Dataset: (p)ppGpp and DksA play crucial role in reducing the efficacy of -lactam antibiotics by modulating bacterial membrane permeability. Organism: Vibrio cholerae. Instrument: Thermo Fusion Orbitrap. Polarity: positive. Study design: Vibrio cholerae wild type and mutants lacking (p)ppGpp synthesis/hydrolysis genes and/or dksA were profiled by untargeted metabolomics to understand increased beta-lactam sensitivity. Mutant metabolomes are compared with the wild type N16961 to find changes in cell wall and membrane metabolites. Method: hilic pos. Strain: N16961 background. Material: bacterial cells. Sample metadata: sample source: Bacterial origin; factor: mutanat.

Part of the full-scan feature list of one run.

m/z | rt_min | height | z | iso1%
303.9794 | 2.11 | 1.4e4 | - | -
815.0790 | 2.11 | 9.1e3 | - | -
326.3783 | 2.11 | 7.1e3 | - | -
309.9707 | 2.11 | 5.7e3 | - | -
724.5298 | 2.14 | 3.3e4 | - | -
611.0545 | 2.14 | 2.6e4 | - | -
722.0515 | 2.14 | 1.2e4 | - | -
550.5617 | 2.14 | 1.1e4 | - | -
192.1747 | 2.14 | 8.7e3 | - | -
719.5384 | 2.14 | 6.1e3 | - | -
399.0419 | 2.14 | 5.9e3 | - | -
720.0544 | 2.17 | 4.3e4 | - | -
564.5221 | 2.17 | 3.7e4 | - | -
821.0703 | 2.17 | 2.8e4 | - | -
980.0800 | 2.17 | 2.7e4 | - | -
884.5383 | 2.17 | 2.4e4 | - | -
872.5760 | 2.17 | 1.7e4 | - | -
654.0732 | 2.17 | 1.4e4 | - | -
527.5559 | 2.17 | 1.2e4 | - | -
130.0863 | 2.17 | 1.1e4 | - | -
613.0521 | 2.17 | 9.1e3 | - | -
708.0347 | 2.17 | 8.9e3 | - | -
528.5547 | 2.17 | 8.6e3 | - | -
870.5789 | 2.17 | 8.5e3 | - | -
868.0828 | 2.17 | 8.5e3 | - | -
376.0154 | 2.17 | 8.4e3 | - | -
985.0730 | 2.17 | 8.3e3 | - | -
706.0581 | 2.17 | 8.1e3 | - | -
718.1541 | 2.17 | 8.0e3 | - | -
925.0802 | 2.17 | 7.6e3 | - | -
720.1727 | 2.17 | 7.3e3 | - | -
559.5293 | 2.17 | 7.2e3 | - | -
426.2617 | 2.17 | 6.6e3 | - | -
976.0858 | 2.17 | 6.4e3 | - | -
710.0101 | 2.17 | 6.4e3 | - | -
883.0403 | 2.17 | 6.0e3 | - | -
990.5440 | 2.17 | 5.2e3 | - | -
251.0675 | 2.17 | 4.8e3 | - | -
603.0664 | 2.20 | 6.0e4 | - | -
819.0737 | 2.20 | 3.0e4 | - | -
397.0448 | 2.20 | 2.8e4 | - | -
505.0481 | 2.20 | 2.5e4 | - | -
713.5664 | 2.20 | 2.4e4 | - | -
869.0806 | 2.20 | 2.3e4 | - | -
873.5746 | 2.20 | 2.2e4 | - | -
554.5558 | 2.20 | 1.9e4 | - | -
356.9825 | 2.20 | 1.9e4 | - | -
715.5620 | 2.20 | 1.8e4 | - | -
349.5136 | 2.20 | 1.2e4 | - | -
502.0519 | 2.20 | 1.2e4 | - | -
105.0902 | 2.20 | 9.3e3 | - | -
710.5708 | 2.20 | 8.5e3 | - | -
606.5613 | 2.20 | 7.9e3 | - | -
580.5591 | 2.20 | 7.8e3 | - | -
350.5121 | 2.20 | 6.8e3 | - | -
244.2636 | 2.20 | 4.8e3 | - | -
676.9992 | 2.20 | 4.6e3 | - | -
232.0438 | 2.22 | 6.3e4 | - | -
419.5522 | 2.22 | 5.8e4 | - | -
418.5537 | 2.22 | 5.3e4 | - | -
656.0698 | 2.22 | 4.9e4 | - | -
88.0637 | 2.22 | 4.6e4 | - | -
563.5236 | 2.22 | 4.5e4 | - | -
664.0577 | 2.22 | 3.4e4 | - | -
982.0772 | 2.22 | 3.0e4 | 1 | 55
565.5206 | 2.22 | 2.8e4 | - | -
363.5535 | 2.22 | 2.8e4 | - | -
194.0701 | 2.22 | 2.4e4 | - | -
979.0817 | 2.22 | 2.4e4 | - | -
817.0769 | 2.22 | 2.2e4 | - | -
714.5638 | 2.22 | 2.2e4 | - | -
475.5513 | 2.22 | 2.0e4 | - | -
313.5457 | 2.22 | 1.8e4 | - | -
978.0834 | 2.22 | 1.8e4 | - | -
601.0693 | 2.22 | 1.4e4 | - | -
286.0441 | 2.22 | 1.4e4 | - | -
720.5359 | 2.22 | 1.3e4 | - | -
310.5503 | 2.22 | 1.3e4 | - | -
524.5603 | 2.22 | 1.2e4 | - | -
452.0450 | 2.22 | 1.1e4 | - | -
482.0217 | 2.22 | 8.7e3 | - | -
927.0766 | 2.22 | 8.7e3 | 1 | 87
579.5613 | 2.22 | 8.6e3 | - | -
577.5628 | 2.22 | 8.5e3 | - | -
684.5690 | 2.22 | 8.1e3 | - | -
360.3626 | 2.22 | 7.7e3 | - | -
456.5186 | 2.22 | 7.0e3 | - | -
314.5443 | 2.22 | 6.9e3 | - | -
377.0137 | 2.22 | 5.7e3 | - | -
415.9771 | 2.22 | 5.3e3 | - | -
455.5200 | 2.22 | 5.3e3 | - | -
791.5740 | 2.22 | 5.0e3 | - | -
245.1861 | 2.22 | 4.9e3 | - | -
126.0374 | 2.22 | 4.5e3 | - | -
503.0511 | 2.25 | 6.3e4 | - | -
339.0486 | 2.25 | 6.2e4 | - | -
471.5571 | 2.25 | 6.2e4 | - | -
364.5520 | 2.25 | 5.7e4 | - | -
442.0598 | 2.25 | 5.7e4 | 1 | 19
366.5490 | 2.25 | 5.4e4 | - | -
